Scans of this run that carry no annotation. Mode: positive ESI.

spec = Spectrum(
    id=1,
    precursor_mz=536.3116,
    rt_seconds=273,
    mz=[103.077, 140.084, 145.020, 147.104, 155.072, 171.094, 213.108, 214.116, 251.080, 273.063, 305.085, 331.181, 336.057, 345.187, 361.118, 397.121, 477.264, 491.290, 495.275, 534.257, 534.759, 536.311],
    intensity=[129, 56, 59, 51, 60, 52, 83, 61, 68, 56, 53, 51, 102, 50, 53, 53, 52, 52, 92, 94, 135, 999]
)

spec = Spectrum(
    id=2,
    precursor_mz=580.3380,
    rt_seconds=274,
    mz=[112.049, 133.087, 155.070, 156.077, 170.090, 184.106, 185.076, 200.102, 214.118, 219.076, 251.081, 268.083, 273.062, 287.149, 291.073, 301.162, 317.154, 361.118, 519.198, 520.192, 521.297, 580.338],
    intensity=[31, 57, 69, 39, 36, 32, 30, 46, 32, 106, 121, 229, 31, 29, 33, 37, 30, 91, 70, 29, 88, 999]
)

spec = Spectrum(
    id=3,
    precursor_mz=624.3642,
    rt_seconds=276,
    mz=[331.955, 393.971, 455.989, 475.994, 477.990, 540.005, 541.009, 558.018, 622.029, 624.363],
    intensity=[26, 28, 35, 31, 55, 119, 22, 45, 999, 195]
)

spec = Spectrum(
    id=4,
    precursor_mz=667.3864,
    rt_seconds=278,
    mz=[133.086, 146.065, 155.071, 175.098, 185.088, 194.104, 200.100, 236.079, 239.091, 455.197, 485.303, 517.151, 560.590, 569.119, 609.344, 622.026, 646.576, 649.395, 664.345, 664.451, 664.688, 667.386],
    intensity=[10, 8, 14, 8, 8, 11, 9, 13, 9, 10, 8, 9, 8, 8, 14, 29, 11, 13, 9, 12, 9, 999]
)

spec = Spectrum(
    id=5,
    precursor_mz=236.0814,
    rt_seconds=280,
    mz=[100.991, 111.043, 113.060, 119.002, 123.012, 124.046, 127.077, 139.006, 141.023, 145.018, 155.071, 157.018, 159.034, 163.028, 167.001, 167.037, 169.017, 173.082, 181.039, 185.049, 203.022, 229.074],
    intensity=[373, 423, 190, 101, 180, 117, 208, 486, 545, 758, 999, 296, 348, 527, 115, 101, 127, 125, 163, 145, 106, 116]
)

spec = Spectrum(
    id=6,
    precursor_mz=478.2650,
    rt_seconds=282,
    mz=[101.063, 111.043, 133.013, 141.046, 155.071, 160.032, 173.081, 180.043, 204.068, 217.107, 260.053, 261.128, 321.003, 389.179, 390.180, 433.207, 434.204, 442.238, 473.745, 475.251, 476.250, 478.265],
    intensity=[103, 212, 95, 92, 999, 103, 201, 112, 92, 182, 105, 100, 100, 172, 99, 468, 187, 112, 92, 326, 231, 111]
)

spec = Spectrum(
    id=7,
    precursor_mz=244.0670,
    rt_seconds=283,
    mz=[101.063, 111.044, 113.058, 116.964, 125.024, 132.956, 134.974, 138.984, 145.021, 155.070, 156.996, 157.083, 160.990, 173.080, 175.000, 178.000, 179.000, 183.005, 183.011, 184.991, 203.027, 205.014],
    intensity=[175, 333, 179, 999, 171, 276, 333, 247, 173, 571, 259, 130, 564, 211, 135, 145, 554, 131, 146, 175, 139, 243]
)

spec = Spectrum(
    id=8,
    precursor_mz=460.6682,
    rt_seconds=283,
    mz=[111.043, 145.022, 154.030, 155.071, 158.050, 160.990, 167.036, 167.053, 173.082, 179.001, 180.043, 189.048, 222.059, 244.067, 245.066, 246.068, 249.042, 271.025, 289.039, 377.092, 457.192, 458.196],
    intensity=[140, 288, 171, 529, 142, 148, 93, 128, 97, 182, 287, 199, 154, 918, 221, 154, 100, 131, 295, 104, 182, 999]
)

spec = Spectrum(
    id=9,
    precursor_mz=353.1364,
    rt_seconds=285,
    mz=[100.991, 111.043, 124.047, 145.018, 155.071, 156.074, 159.067, 163.028, 173.081, 181.039, 181.062, 207.054, 214.085, 217.108, 229.073, 236.080, 251.081, 252.083, 255.056, 273.065, 289.112, 291.076],
    intensity=[96, 152, 67, 657, 817, 67, 83, 478, 128, 133, 538, 62, 83, 75, 72, 71, 999, 87, 109, 835, 218, 400]
)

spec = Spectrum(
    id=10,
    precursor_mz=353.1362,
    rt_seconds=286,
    mz=[101.058, 111.044, 145.017, 155.071, 156.072, 159.032, 159.068, 163.028, 173.082, 181.038, 181.062, 185.014, 236.080, 239.090, 251.081, 252.083, 255.054, 273.064, 274.071, 289.111, 291.075, 322.120],
    intensity=[112, 155, 554, 764, 136, 148, 108, 648, 220, 271, 624, 130, 125, 121, 999, 99, 149, 833, 105, 318, 391, 103]
)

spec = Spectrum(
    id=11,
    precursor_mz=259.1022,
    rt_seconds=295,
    mz=[83.049, 100.991, 111.044, 119.002, 120.998, 123.012, 139.009, 141.023, 145.018, 155.071, 159.034, 163.028, 167.002, 169.016, 181.039, 181.063, 185.013, 203.023, 213.046, 231.053, 249.067, 255.055],
    intensity=[116, 268, 199, 219, 162, 238, 147, 446, 999, 332, 340, 951, 398, 120, 300, 207, 348, 344, 327, 563, 279, 459]
)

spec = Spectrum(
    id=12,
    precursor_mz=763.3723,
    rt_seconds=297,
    mz=[155.070, 156.074, 173.082, 174.087, 217.108, 262.138, 479.233, 501.228, 522.261, 742.389, 743.391, 760.430, 763.372],
    intensity=[26, 10, 7, 7, 11, 6, 5, 8, 5, 5, 5, 8, 999]
)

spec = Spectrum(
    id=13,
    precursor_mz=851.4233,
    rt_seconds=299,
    mz=[133.087, 137.057, 155.070, 156.076, 173.082, 174.085, 217.107, 218.111, 261.133, 262.136, 389.176, 433.204, 434.210, 478.233, 522.258, 566.294, 610.302, 742.396, 830.450, 831.442, 847.471, 851.424],
    intensity=[9, 7, 24, 7, 19, 6, 9, 7, 11, 5, 8, 7, 5, 8, 7, 5, 7, 6, 6, 8, 17, 999]
)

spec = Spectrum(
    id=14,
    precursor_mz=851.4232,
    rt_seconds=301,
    mz=[137.058, 155.069, 157.084, 173.079, 201.111, 201.147, 202.122, 217.109, 218.109, 261.133, 390.187, 422.924, 434.201, 459.964, 471.226, 542.030, 611.071, 649.294, 761.058, 848.479, 849.420, 851.421],
    intensity=[26, 106, 43, 50, 53, 27, 39, 97, 24, 61, 29, 26, 30, 27, 25, 24, 35, 34, 27, 33, 26, 999]
)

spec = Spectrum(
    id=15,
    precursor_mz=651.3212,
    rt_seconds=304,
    mz=[101.060, 111.044, 129.055, 155.071, 156.073, 173.082, 174.085, 183.102, 201.112, 217.107, 227.129, 245.139, 261.133, 345.154, 373.185, 389.180, 417.212, 418.213, 433.205, 589.284, 633.309, 649.294],
    intensity=[88, 266, 203, 913, 80, 999, 85, 101, 240, 799, 67, 89, 98, 183, 149, 147, 478, 128, 206, 63, 182, 108]
)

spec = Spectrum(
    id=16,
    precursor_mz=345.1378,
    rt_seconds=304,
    mz=[101.059, 111.045, 141.022, 145.018, 151.005, 155.071, 163.029, 173.080, 181.038, 181.062, 185.013, 229.075, 239.085, 247.088, 249.066, 251.081, 255.056, 273.066, 274.065, 275.078, 291.073, 339.114],
    intensity=[128, 238, 257, 503, 143, 227, 306, 300, 285, 999, 135, 138, 152, 162, 120, 361, 141, 988, 254, 282, 574, 165]
)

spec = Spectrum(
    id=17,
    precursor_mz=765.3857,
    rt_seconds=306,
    mz=[89.061, 90.065, 102.067, 103.075, 104.053, 127.075, 129.088, 131.072, 133.088, 134.094, 147.100, 175.097, 177.113, 221.141, 235.151, 239.090, 279.176, 375.196, 761.357, 762.356, 763.368, 765.386],
    intensity=[48, 28, 29, 119, 28, 28, 38, 37, 51, 43, 92, 35, 61, 70, 28, 63, 29, 40, 99, 298, 115, 999]
)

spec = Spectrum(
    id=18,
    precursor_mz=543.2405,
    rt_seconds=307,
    mz=[83.050, 129.093, 133.035, 149.069, 155.073, 161.019, 173.080, 186.111, 216.033, 236.080, 257.048, 261.130, 285.151, 316.069, 327.132, 328.128, 355.024, 401.209, 456.198, 473.238, 541.223, 543.241],
    intensity=[17, 15, 20, 26, 20, 17, 26, 16, 22, 49, 16, 17, 15, 16, 18, 16, 15, 15, 22, 16, 118, 999]
)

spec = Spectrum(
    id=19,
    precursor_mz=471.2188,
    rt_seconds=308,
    mz=[89.057, 111.044, 133.087, 155.070, 157.088, 172.098, 173.079, 173.100, 197.078, 215.129, 217.105, 219.078, 237.109, 239.090, 254.096, 257.100, 258.103, 273.067, 275.148, 297.130, 298.138, 471.221],
    intensity=[55, 140, 52, 71, 45, 191, 99, 72, 68, 293, 42, 43, 55, 174, 83, 654, 126, 52, 40, 323, 50, 999]
)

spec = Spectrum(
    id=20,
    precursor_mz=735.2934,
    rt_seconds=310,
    mz=[217.107, 376.138, 691.303, 735.294],
    intensity=[6, 6, 9, 999]
)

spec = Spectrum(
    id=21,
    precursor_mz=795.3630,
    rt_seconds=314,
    mz=[111.044, 155.071, 156.075, 173.081, 174.084, 199.096, 217.108, 218.112, 261.133, 323.168, 327.143, 345.154, 371.170, 389.180, 390.185, 433.207, 434.210, 561.253, 605.278, 649.305, 650.308, 777.351],
    intensity=[111, 949, 77, 950, 99, 52, 999, 115, 113, 41, 73, 133, 67, 492, 121, 979, 210, 150, 146, 241, 74, 77]
)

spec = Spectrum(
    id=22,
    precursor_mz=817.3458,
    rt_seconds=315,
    mz=[111.044, 155.071, 173.081, 217.109, 389.181, 434.209, 601.260, 689.296, 797.367, 817.346],
    intensity=[5, 16, 8, 14, 6, 5, 7, 5, 5, 999]
)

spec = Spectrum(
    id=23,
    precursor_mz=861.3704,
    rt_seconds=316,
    mz=[111.043, 155.072, 173.083, 193.098, 217.109, 289.121, 322.121, 389.183, 397.163, 408.152, 411.162, 433.209, 434.202, 461.185, 461.685, 473.201, 499.214, 500.226, 601.246, 627.274, 715.310, 861.373],
    intensity=[18, 22, 34, 14, 20, 12, 12, 14, 15, 16, 11, 19, 10, 32, 23, 40, 20, 12, 23, 17, 14, 999]
)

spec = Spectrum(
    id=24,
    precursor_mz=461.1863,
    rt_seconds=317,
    mz=[111.044, 145.018, 155.071, 156.075, 163.029, 173.081, 181.062, 214.087, 217.108, 236.082, 251.081, 255.054, 273.065, 289.112, 291.076, 300.106, 317.093, 322.118, 344.129, 361.118, 397.161, 430.165],
    intensity=[324, 205, 999, 118, 171, 383, 219, 94, 188, 124, 836, 117, 737, 182, 405, 95, 94, 290, 114, 531, 133, 120]
)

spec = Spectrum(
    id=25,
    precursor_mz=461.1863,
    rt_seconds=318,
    mz=[101.060, 111.044, 112.047, 129.055, 129.091, 155.071, 156.073, 157.087, 163.028, 173.082, 181.038, 181.062, 201.113, 217.108, 229.145, 236.079, 251.081, 273.065, 289.111, 291.076, 322.120, 361.117],
    intensity=[105, 587, 99, 163, 196, 999, 132, 419, 117, 592, 115, 99, 119, 383, 292, 141, 567, 433, 97, 249, 184, 389]
)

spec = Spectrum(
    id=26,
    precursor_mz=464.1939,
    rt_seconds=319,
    mz=[101.060, 111.044, 112.047, 129.055, 129.092, 155.071, 156.074, 157.086, 158.089, 163.028, 173.081, 174.084, 183.102, 201.112, 217.108, 218.112, 229.144, 230.147, 251.081, 273.064, 345.156, 417.211],
    intensity=[237, 999, 78, 193, 215, 676, 61, 554, 75, 43, 581, 62, 83, 184, 280, 54, 281, 63, 99, 55, 53, 67]
)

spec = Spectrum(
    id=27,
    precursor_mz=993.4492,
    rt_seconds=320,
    mz=[103.073, 130.035, 155.073, 173.079, 217.106, 219.095, 239.094, 345.159, 358.129, 435.242, 485.231, 486.234, 617.394, 617.898, 650.302, 672.290, 690.319, 699.354, 908.323, 927.375, 991.442, 993.452],
    intensity=[20, 23, 31, 38, 20, 18, 33, 20, 27, 22, 66, 26, 18, 18, 18, 19, 21, 24, 19, 26, 22, 999]
)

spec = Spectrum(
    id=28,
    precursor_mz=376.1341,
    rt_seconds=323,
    mz=[100.991, 127.074, 145.018, 147.055, 149.071, 155.070, 156.072, 163.028, 173.081, 181.040, 181.062, 211.066, 213.070, 219.077, 241.099, 251.080, 255.053, 255.093, 268.083, 273.065, 291.075, 376.134],
    intensity=[136, 128, 667, 153, 160, 919, 117, 562, 118, 259, 231, 145, 136, 841, 171, 988, 184, 208, 154, 999, 531, 603]
)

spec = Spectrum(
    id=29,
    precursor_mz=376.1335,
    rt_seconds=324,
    mz=[111.043, 145.019, 146.021, 149.072, 155.072, 163.027, 175.086, 181.040, 181.056, 213.064, 219.078, 220.074, 239.087, 241.092, 251.080, 266.129, 273.064, 291.075, 301.111, 317.091, 361.122, 376.131],
    intensity=[165, 385, 177, 144, 777, 999, 142, 204, 231, 144, 545, 156, 138, 169, 644, 138, 737, 236, 197, 172, 200, 381]
)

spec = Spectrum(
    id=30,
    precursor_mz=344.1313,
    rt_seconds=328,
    mz=[100.991, 111.045, 127.076, 145.018, 155.071, 156.074, 163.029, 167.003, 181.040, 181.062, 185.012, 207.054, 236.081, 251.081, 252.084, 255.054, 273.065, 274.069, 291.076, 317.090, 322.117, 344.132],
    intensity=[71, 119, 89, 416, 999, 113, 338, 55, 112, 161, 55, 63, 65, 820, 81, 117, 444, 62, 214, 60, 112, 179]
)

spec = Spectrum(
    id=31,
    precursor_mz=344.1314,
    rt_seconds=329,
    mz=[100.992, 111.044, 127.076, 141.022, 145.018, 155.071, 156.074, 163.029, 173.081, 181.040, 181.062, 185.013, 207.055, 236.081, 251.081, 252.084, 255.054, 273.065, 291.075, 317.088, 322.117, 344.131],
    intensity=[81, 98, 74, 46, 410, 999, 93, 290, 65, 75, 135, 61, 68, 73, 681, 65, 116, 388, 133, 57, 120, 188]
)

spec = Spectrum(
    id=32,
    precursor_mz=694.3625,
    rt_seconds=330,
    mz=[111.045, 129.092, 155.071, 156.074, 157.087, 173.081, 201.112, 202.115, 217.108, 218.111, 261.133, 263.150, 344.132, 367.150, 389.181, 417.212, 433.207, 434.210, 477.231, 605.278, 649.306, 650.308],
    intensity=[184, 47, 999, 83, 158, 373, 333, 41, 501, 66, 231, 37, 42, 57, 126, 138, 538, 127, 49, 48, 97, 36]
)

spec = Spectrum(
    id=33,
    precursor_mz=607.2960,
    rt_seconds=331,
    mz=[101.060, 111.045, 112.048, 127.076, 129.055, 129.092, 155.071, 156.074, 157.086, 173.082, 174.085, 199.097, 201.113, 202.116, 217.108, 218.112, 261.134, 263.150, 389.179, 417.213, 433.206, 434.208],
    intensity=[109, 519, 47, 40, 48, 146, 999, 102, 426, 805, 68, 73, 759, 90, 637, 62, 88, 68, 155, 174, 270, 58]
)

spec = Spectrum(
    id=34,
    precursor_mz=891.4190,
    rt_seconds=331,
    mz=[155.074, 156.073, 217.108, 218.110, 261.133, 433.207, 542.250, 543.255, 870.444, 871.436, 872.449, 887.465, 888.476, 889.394, 891.419],
    intensity=[21, 6, 17, 6, 8, 7, 9, 6, 14, 6, 5, 5, 6, 14, 999]
)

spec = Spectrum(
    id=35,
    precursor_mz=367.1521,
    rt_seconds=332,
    mz=[111.045, 145.018, 155.071, 163.028, 181.039, 181.063, 185.013, 201.113, 203.023, 213.043, 231.056, 249.066, 251.081, 252.083, 255.056, 259.099, 273.065, 274.068, 291.075, 301.096, 361.116, 367.152],
    intensity=[241, 537, 982, 515, 201, 302, 125, 184, 108, 106, 163, 105, 918, 131, 344, 223, 999, 108, 399, 106, 247, 319]
)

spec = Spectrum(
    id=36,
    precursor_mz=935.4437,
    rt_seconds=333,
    mz=[111.044, 133.085, 155.070, 156.076, 157.087, 173.082, 201.112, 217.108, 261.134, 262.137, 306.166, 389.183, 417.209, 433.207, 434.211, 435.206, 717.327, 915.469, 931.480, 932.506, 933.425, 935.445],
    intensity=[16, 13, 84, 18, 13, 38, 68, 39, 34, 20, 13, 30, 31, 35, 15, 14, 20, 13, 13, 23, 16, 999]
)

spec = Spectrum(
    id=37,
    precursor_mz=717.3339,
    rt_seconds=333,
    mz=[155.070, 367.151, 367.653, 368.154, 413.178, 473.200, 483.219, 629.278, 689.299, 717.334],
    intensity=[5, 43, 17, 8, 5, 7, 5, 6, 7, 999]
)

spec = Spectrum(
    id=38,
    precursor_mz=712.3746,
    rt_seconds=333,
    mz=[111.044, 129.091, 155.071, 156.074, 157.086, 173.081, 201.113, 202.117, 217.108, 218.111, 261.134, 263.150, 367.151, 367.652, 389.180, 417.211, 433.207, 434.210, 477.232, 633.307, 649.306, 650.307],
    intensity=[357, 90, 999, 67, 458, 366, 721, 76, 643, 54, 182, 141, 706, 242, 133, 268, 811, 229, 61, 60, 167, 69]
)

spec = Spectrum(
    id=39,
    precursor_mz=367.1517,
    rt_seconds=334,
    mz=[100.992, 111.045, 145.018, 155.071, 163.028, 167.000, 169.019, 181.040, 181.062, 185.011, 201.113, 203.023, 213.043, 231.052, 249.065, 251.080, 255.053, 259.103, 273.065, 291.075, 361.116, 367.150],
    intensity=[103, 249, 459, 599, 634, 192, 87, 169, 289, 130, 163, 91, 94, 120, 144, 945, 456, 172, 999, 251, 275, 216]
)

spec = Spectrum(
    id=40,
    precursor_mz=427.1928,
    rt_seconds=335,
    mz=[105.071, 106.068, 111.045, 133.068, 145.023, 147.059, 155.075, 157.082, 172.948, 173.079, 176.005, 185.082, 193.089, 217.110, 232.065, 243.990, 273.062, 282.957, 323.238, 343.860, 348.042, 427.192],
    intensity=[126, 83, 129, 411, 99, 93, 170, 95, 113, 222, 89, 83, 97, 124, 95, 96, 128, 86, 92, 83, 82, 999]
)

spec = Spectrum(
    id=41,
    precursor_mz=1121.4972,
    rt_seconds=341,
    mz=[155.070, 173.082, 217.107, 433.204, 434.206, 569.234, 569.735, 649.303, 650.308, 1121.498],
    intensity=[12, 8, 11, 11, 7, 9, 8, 9, 8, 999]
)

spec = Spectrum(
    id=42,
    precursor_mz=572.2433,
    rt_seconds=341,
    mz=[101.060, 111.044, 155.071, 156.073, 173.081, 174.085, 217.107, 251.080, 252.084, 273.066, 291.073, 317.091, 322.119, 358.160, 361.116, 362.122, 430.168, 430.668, 433.207, 466.208, 489.162, 572.243],
    intensity=[30, 161, 336, 31, 219, 35, 144, 151, 38, 107, 51, 48, 42, 31, 119, 33, 48, 43, 30, 35, 54, 999]
)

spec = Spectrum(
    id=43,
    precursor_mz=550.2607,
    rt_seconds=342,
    mz=[100.051, 101.059, 111.044, 112.048, 127.076, 129.056, 155.071, 156.074, 173.082, 174.085, 199.095, 208.102, 217.107, 218.110, 261.133, 316.152, 345.153, 389.180, 390.181, 433.206, 434.209, 477.231],
    intensity=[29, 52, 237, 27, 29, 31, 999, 77, 626, 62, 45, 193, 520, 64, 100, 49, 29, 94, 25, 158, 34, 49]
)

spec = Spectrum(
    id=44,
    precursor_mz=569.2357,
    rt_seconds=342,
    mz=[101.060, 111.044, 155.071, 156.075, 173.081, 174.082, 217.108, 251.080, 273.065, 274.070, 291.077, 322.116, 344.129, 358.161, 361.118, 362.118, 389.181, 422.183, 430.167, 430.669, 466.209, 489.164],
    intensity=[121, 357, 999, 155, 757, 94, 514, 534, 540, 95, 200, 173, 152, 102, 542, 166, 92, 141, 322, 170, 129, 182]
)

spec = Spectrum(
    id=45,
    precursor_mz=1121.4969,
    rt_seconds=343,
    mz=[155.069, 173.080, 217.105, 218.108, 345.155, 389.184, 390.185, 433.206, 434.207, 477.232, 569.237, 569.737, 606.284, 649.301, 650.306, 823.389, 867.411, 1082.477, 1121.495],
    intensity=[17, 13, 10, 5, 6, 7, 6, 11, 11, 5, 7, 8, 6, 7, 15, 5, 6, 5, 999]
)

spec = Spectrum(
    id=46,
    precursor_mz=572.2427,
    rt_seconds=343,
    mz=[111.045, 127.075, 155.072, 156.077, 173.081, 174.088, 199.097, 217.108, 236.081, 251.081, 273.065, 274.068, 291.075, 322.120, 358.161, 361.118, 389.181, 430.668, 466.208, 489.163, 490.166, 572.244],
    intensity=[112, 53, 566, 38, 281, 43, 39, 125, 44, 152, 144, 62, 83, 53, 68, 118, 56, 41, 53, 53, 38, 999]
)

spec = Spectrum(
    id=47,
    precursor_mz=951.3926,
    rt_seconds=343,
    mz=[118.087, 218.111, 453.886, 485.198, 848.169, 931.406, 949.452, 951.392],
    intensity=[7, 6, 5, 6, 6, 6, 10, 999]
)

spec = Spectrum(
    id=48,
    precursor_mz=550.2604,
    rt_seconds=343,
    mz=[101.061, 111.044, 112.047, 113.058, 127.075, 129.054, 155.070, 156.074, 173.081, 174.084, 175.076, 177.088, 199.098, 208.100, 217.108, 218.109, 261.135, 316.154, 389.180, 415.195, 433.205, 477.231],
    intensity=[27, 277, 35, 27, 31, 40, 999, 61, 565, 44, 37, 31, 62, 164, 508, 45, 86, 80, 138, 34, 134, 34]
)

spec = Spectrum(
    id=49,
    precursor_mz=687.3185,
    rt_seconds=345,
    mz=[87.049, 111.046, 137.062, 155.070, 172.100, 173.082, 215.126, 217.102, 257.103, 285.009, 297.133, 360.171, 413.180, 453.211, 473.197, 474.200, 487.206, 513.233, 514.229, 624.254, 685.308, 687.319],
    intensity=[38, 43, 40, 81, 42, 57, 42, 40, 110, 51, 61, 47, 164, 212, 118, 66, 49, 90, 42, 36, 106, 999]
)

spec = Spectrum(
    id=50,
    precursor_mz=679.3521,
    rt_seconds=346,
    mz=[111.044, 129.055, 129.092, 155.071, 156.073, 157.085, 158.088, 173.081, 201.113, 202.117, 217.107, 218.109, 245.134, 261.132, 327.148, 345.158, 389.178, 417.211, 418.214, 419.217, 433.206, 633.321],
    intensity=[639, 189, 199, 978, 139, 425, 81, 999, 919, 150, 630, 135, 98, 102, 77, 167, 156, 584, 132, 75, 124, 89]
)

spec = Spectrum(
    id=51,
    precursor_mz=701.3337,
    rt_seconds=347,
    mz=[97.955, 155.070, 157.085, 173.076, 184.073, 256.137, 269.979, 286.069, 391.130, 397.130, 407.149, 448.052, 455.196, 478.255, 537.185, 582.524, 617.660, 629.280, 630.282, 644.012, 699.195, 701.334],
    intensity=[12, 16, 12, 16, 76, 12, 13, 14, 14, 15, 12, 14, 11, 14, 12, 12, 11, 33, 22, 16, 11, 999]
)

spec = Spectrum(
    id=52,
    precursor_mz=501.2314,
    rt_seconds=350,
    mz=[101.063, 111.046, 115.077, 155.070, 156.078, 165.114, 240.111, 268.273, 271.097, 271.117, 273.063, 276.182, 286.954, 289.036, 340.832, 374.121, 385.465, 388.124, 391.984, 394.077, 414.159, 501.229],
    intensity=[85, 119, 70, 135, 65, 71, 89, 60, 70, 89, 71, 62, 98, 75, 60, 72, 64, 69, 68, 66, 60, 999]
)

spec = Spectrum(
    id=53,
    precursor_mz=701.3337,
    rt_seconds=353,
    mz=[104.081, 155.070, 184.073, 217.108, 289.036, 319.151, 359.155, 377.089, 407.135, 441.210, 473.196, 491.673, 492.165, 492.674, 493.672, 527.245, 698.325, 699.315, 701.334],
    intensity=[5, 12, 17, 5, 9, 7, 6, 13, 5, 13, 5, 10, 17, 7, 6, 9, 8, 59, 999]
)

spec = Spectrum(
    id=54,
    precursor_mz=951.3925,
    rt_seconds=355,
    mz=[155.072, 156.070, 217.104, 220.082, 225.127, 240.136, 261.138, 326.143, 433.211, 435.169, 441.208, 484.186, 484.688, 497.999, 539.219, 560.712, 640.794, 653.276, 699.710, 754.135, 930.411, 951.393],
    intensity=[11, 7, 11, 14, 6, 5, 6, 7, 8, 6, 11, 19, 11, 6, 6, 6, 6, 7, 6, 6, 6, 999]
)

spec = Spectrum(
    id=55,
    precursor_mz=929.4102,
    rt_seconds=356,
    mz=[107.070, 155.071, 173.080, 174.085, 217.107, 218.110, 219.076, 261.136, 281.113, 389.184, 391.152, 433.208, 434.214, 435.181, 436.181, 453.182, 497.220, 607.248, 649.305, 650.303, 693.321, 929.408],
    intensity=[249, 900, 435, 342, 911, 240, 922, 322, 421, 311, 179, 999, 240, 421, 212, 161, 245, 223, 768, 210, 155, 679]
)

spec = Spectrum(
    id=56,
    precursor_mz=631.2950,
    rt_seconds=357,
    mz=[100.051, 111.045, 127.077, 155.071, 156.075, 173.082, 199.097, 208.102, 217.107, 261.133, 316.152, 318.162, 389.180, 404.205, 433.208, 620.302, 620.804, 621.300, 621.811, 628.785, 629.284, 631.293],
    intensity=[41, 127, 43, 465, 70, 155, 39, 88, 103, 70, 39, 43, 45, 43, 47, 129, 68, 36, 36, 56, 47, 999]
)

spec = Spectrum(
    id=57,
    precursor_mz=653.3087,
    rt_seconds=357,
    mz=[111.045, 127.076, 155.071, 156.073, 173.081, 199.096, 201.112, 208.101, 217.107, 261.131, 316.152, 389.182, 426.216, 426.719, 448.233, 642.314, 642.812, 643.320, 650.302, 650.799, 651.302, 653.306],
    intensity=[112, 80, 584, 73, 197, 60, 57, 151, 172, 69, 58, 70, 72, 63, 71, 207, 95, 77, 55, 60, 93, 999]
)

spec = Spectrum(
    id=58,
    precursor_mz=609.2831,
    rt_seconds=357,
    mz=[111.045, 155.071, 156.073, 173.081, 208.103, 217.107, 218.110, 261.132, 296.153, 316.152, 382.190, 389.179, 433.207, 490.237, 490.738, 512.752, 598.287, 598.791, 599.292, 606.272, 606.771, 609.280],
    intensity=[135, 457, 76, 156, 122, 206, 39, 74, 42, 44, 50, 40, 66, 55, 47, 38, 116, 93, 39, 55, 55, 999]
)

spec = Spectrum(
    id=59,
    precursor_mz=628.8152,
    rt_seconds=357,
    mz=[111.045, 155.071, 156.074, 173.081, 208.102, 217.109, 251.081, 261.134, 316.152, 318.165, 336.148, 371.168, 389.181, 404.203, 433.206, 512.252, 512.754, 534.264, 598.287, 620.303, 620.805, 621.303],
    intensity=[152, 999, 90, 303, 162, 237, 57, 65, 107, 173, 98, 57, 55, 75, 123, 127, 57, 64, 67, 269, 145, 55]
)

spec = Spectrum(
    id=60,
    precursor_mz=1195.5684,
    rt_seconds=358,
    mz=[155.072, 173.082, 181.084, 217.108, 261.134, 262.134, 305.157, 349.189, 389.180, 433.206, 434.212, 435.224, 477.232, 933.432, 1174.588, 1175.600, 1176.593, 1190.617, 1191.616, 1192.619, 1193.638, 1195.572],
    intensity=[59, 32, 17, 68, 33, 20, 18, 17, 30, 31, 23, 19, 25, 16, 27, 18, 15, 17, 52, 36, 18, 999]
)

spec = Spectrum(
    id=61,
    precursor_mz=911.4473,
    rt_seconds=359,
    mz=[111.044, 155.071, 156.074, 157.087, 173.081, 201.113, 202.116, 217.108, 218.111, 261.134, 263.149, 389.181, 417.213, 418.215, 433.207, 434.210, 477.232, 605.279, 633.310, 649.307, 650.310, 865.404],
    intensity=[192, 999, 72, 415, 309, 676, 62, 617, 73, 244, 138, 178, 335, 63, 927, 173, 123, 88, 126, 520, 157, 87]
)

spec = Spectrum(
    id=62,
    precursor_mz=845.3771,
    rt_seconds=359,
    mz=[155.070, 157.091, 173.083, 217.105, 843.362, 845.377],
    intensity=[20, 11, 17, 11, 526, 999]
)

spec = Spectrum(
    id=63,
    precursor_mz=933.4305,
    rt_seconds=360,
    mz=[155.071, 475.199, 475.704, 931.413, 933.431],
    intensity=[5, 10, 5, 79, 999]
)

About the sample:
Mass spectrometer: maXis
This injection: run type: blank; method: C18 reversed phase, positive mode, LC-MS/MS, maXis Impact
Data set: Swab background analysis of catchall buccal swabs
Tags: Swab background
